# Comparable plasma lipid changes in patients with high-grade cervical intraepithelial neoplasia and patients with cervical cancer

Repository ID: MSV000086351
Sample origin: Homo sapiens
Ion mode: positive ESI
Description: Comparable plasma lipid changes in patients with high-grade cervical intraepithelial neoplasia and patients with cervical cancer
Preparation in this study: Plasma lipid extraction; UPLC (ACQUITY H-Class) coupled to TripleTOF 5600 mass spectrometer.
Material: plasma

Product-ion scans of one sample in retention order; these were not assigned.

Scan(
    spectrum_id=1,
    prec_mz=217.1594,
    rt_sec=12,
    masses=[175.9906,173.0861,158.0211,158.0122,158.0051,111.1204,98.9771,98.9743],
    heights=[13,13,27,100,33,13,27,20]
)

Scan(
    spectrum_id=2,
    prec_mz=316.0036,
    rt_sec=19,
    masses=[315.9993,299.3076,299.3002,299.2953,299.2880,299.2831,299.2587,256.9688,256.9643,256.9597],
    heights=[51,51,84,100,100,67,16,84,51,51]
)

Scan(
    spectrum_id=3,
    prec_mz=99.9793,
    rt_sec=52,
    masses=[99.9778,82.0687,58.0570,58.0387,56.0517,55.9904,55.0660,55.0608,55.0566,54.0340],
    heights=[100,49,24,24,24,24,24,24,24,24]
)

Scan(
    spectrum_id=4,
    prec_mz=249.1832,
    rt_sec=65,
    masses=[249.1830,232.1266,231.2148,231.1654,221.1855,189.1648,118.0772,59.0624,57.0888],
    heights=[100,5,5,11,11,11,11,5,5]
)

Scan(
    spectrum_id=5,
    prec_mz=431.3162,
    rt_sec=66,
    masses=[431.3168,431.3109,413.3130,413.2900,395.2968,395.2828,367.3092,59.0690],
    heights=[85,100,7,7,15,11,7,7]
)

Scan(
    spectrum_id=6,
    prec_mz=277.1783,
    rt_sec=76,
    masses=[277.1784,221.1270,221.1207,221.1165,216.9553,193.1207,165.0529],
    heights=[100,20,50,70,7,7,10]
)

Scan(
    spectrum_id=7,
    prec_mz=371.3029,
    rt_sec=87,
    masses=[371.3007,259.1888,129.0545,59.0690],
    heights=[100,9,9,4]
)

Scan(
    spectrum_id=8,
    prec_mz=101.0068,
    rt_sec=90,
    masses=[83.0856,83.0006,60.0876,60.0537,59.0723,59.0647,59.0603,57.0761,56.9716,55.0650],
    heights=[20,20,20,20,20,100,100,20,20,20]
)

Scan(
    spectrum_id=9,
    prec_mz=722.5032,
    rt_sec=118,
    masses=[722.5114,722.4999,691.4969,670.2948,664.8008,663.1006,662.9187,662.1550,526.9764,512.9299],
    heights=[69,100,8,4,4,4,4,8,4,4]
)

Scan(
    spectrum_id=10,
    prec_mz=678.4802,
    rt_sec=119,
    masses=[678.4881,678.4807,617.0252,616.7269,599.1556,594.9266,591.0010,590.3931,353.2177,291.2355],
    heights=[100,86,3,3,3,3,3,3,3,3]
)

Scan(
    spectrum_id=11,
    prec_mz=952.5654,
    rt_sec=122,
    masses=[952.5787,952.5699,952.5613,117.0938],
    heights=[100,58,58,5]
)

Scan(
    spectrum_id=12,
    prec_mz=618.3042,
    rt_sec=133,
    masses=[618.3096,618.2991,560.2938,558.2790,558.2122,556.9044,556.8278,556.6910,547.0160,319.1972],
    heights=[87,100,4,8,4,4,4,4,4,4]
)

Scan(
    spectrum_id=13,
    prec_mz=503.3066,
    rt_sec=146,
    masses=[503.3065,485.2765,462.1682,362.2720,83.0883],
    heights=[100,22,22,22,11]
)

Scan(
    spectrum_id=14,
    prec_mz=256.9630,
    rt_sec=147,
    masses=[256.9643,256.9598,240.1490,196.9148,59.0615],
    heights=[100,40,10,10,15]
)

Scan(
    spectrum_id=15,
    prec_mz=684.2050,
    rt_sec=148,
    masses=[684.2147,684.2036,622.7090,618.2534,568.3457,175.1293],
    heights=[64,100,4,4,4,4]
)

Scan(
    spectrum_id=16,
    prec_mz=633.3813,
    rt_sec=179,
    masses=[633.3829,633.3723,573.3672,551.3850,551.3751],
    heights=[100,63,18,15,11]
)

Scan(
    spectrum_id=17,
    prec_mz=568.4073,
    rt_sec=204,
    masses=[568.4108,568.4041,533.4675,510.3737,510.3610,510.3514,510.3450,510.3290,508.1737],
    heights=[54,36,9,59,100,64,91,23,9]
)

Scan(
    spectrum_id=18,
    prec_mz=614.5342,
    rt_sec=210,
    masses=[614.5366,614.5261,597.5078,597.4974,317.2746,317.2695,317.2620,299.2519,281.2489,281.2441],
    heights=[59,35,53,35,76,100,59,24,53,53]
)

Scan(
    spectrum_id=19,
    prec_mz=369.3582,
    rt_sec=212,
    masses=[369.3565,307.8596,283.1852,59.0624,59.0147],
    heights=[100,5,5,55,5]
)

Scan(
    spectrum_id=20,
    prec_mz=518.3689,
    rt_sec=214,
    masses=[518.3718,518.3654,501.3488,441.3369,441.3250,441.3132,381.2992,159.0689,159.0636,159.0600],
    heights=[100,87,22,18,36,27,22,49,40,40]
)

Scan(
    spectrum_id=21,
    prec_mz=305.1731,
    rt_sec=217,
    masses=[305.1688,200.1720,199.1718,112.1284,59.0702],
    heights=[100,22,22,22,11]
)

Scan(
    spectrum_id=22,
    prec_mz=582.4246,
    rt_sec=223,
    masses=[582.4276,582.4208,524.3976,524.3782,524.3717,524.3588,522.7617,520.9768,184.0696],
    heights=[64,64,20,75,100,95,10,10,10]
)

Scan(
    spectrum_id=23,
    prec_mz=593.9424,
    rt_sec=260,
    masses=[593.9456,593.9387,592.1047,585.4230,559.4528,550.2307,297.2462],
    heights=[100,57,5,15,4,4,4]
)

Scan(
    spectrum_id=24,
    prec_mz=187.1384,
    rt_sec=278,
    masses=[187.1418,169.9663,145.0968,127.9574,104.9880,88.0224,60.0843,55.0587],
    heights=[100,51,51,51,51,33,16,16]
)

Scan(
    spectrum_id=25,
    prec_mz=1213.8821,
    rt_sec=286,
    masses=[1213.8906,1213.8759,1211.8831,1210.0736,1095.5797,898.7040,386.3560],
    heights=[99,100,9,8,4,4,4]
)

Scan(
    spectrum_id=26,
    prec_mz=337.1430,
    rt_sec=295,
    masses=[337.1430,279.1082,59.0657,59.0602],
    heights=[29,22,100,93]
)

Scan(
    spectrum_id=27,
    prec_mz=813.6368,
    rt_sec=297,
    masses=[813.6469,813.6307,769.8008],
    heights=[100,54,5]
)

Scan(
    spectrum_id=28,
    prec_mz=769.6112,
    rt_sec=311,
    masses=[769.6153,769.6036,707.8629,544.8745],
    heights=[100,70,10,5]
)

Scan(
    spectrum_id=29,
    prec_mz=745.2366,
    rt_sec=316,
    masses=[745.2437,59.0657],
    heights=[100,15]
)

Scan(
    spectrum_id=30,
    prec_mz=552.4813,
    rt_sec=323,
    masses=[552.4895,552.4795,535.4597,535.4532,535.4467],
    heights=[90,100,26,16,16]
)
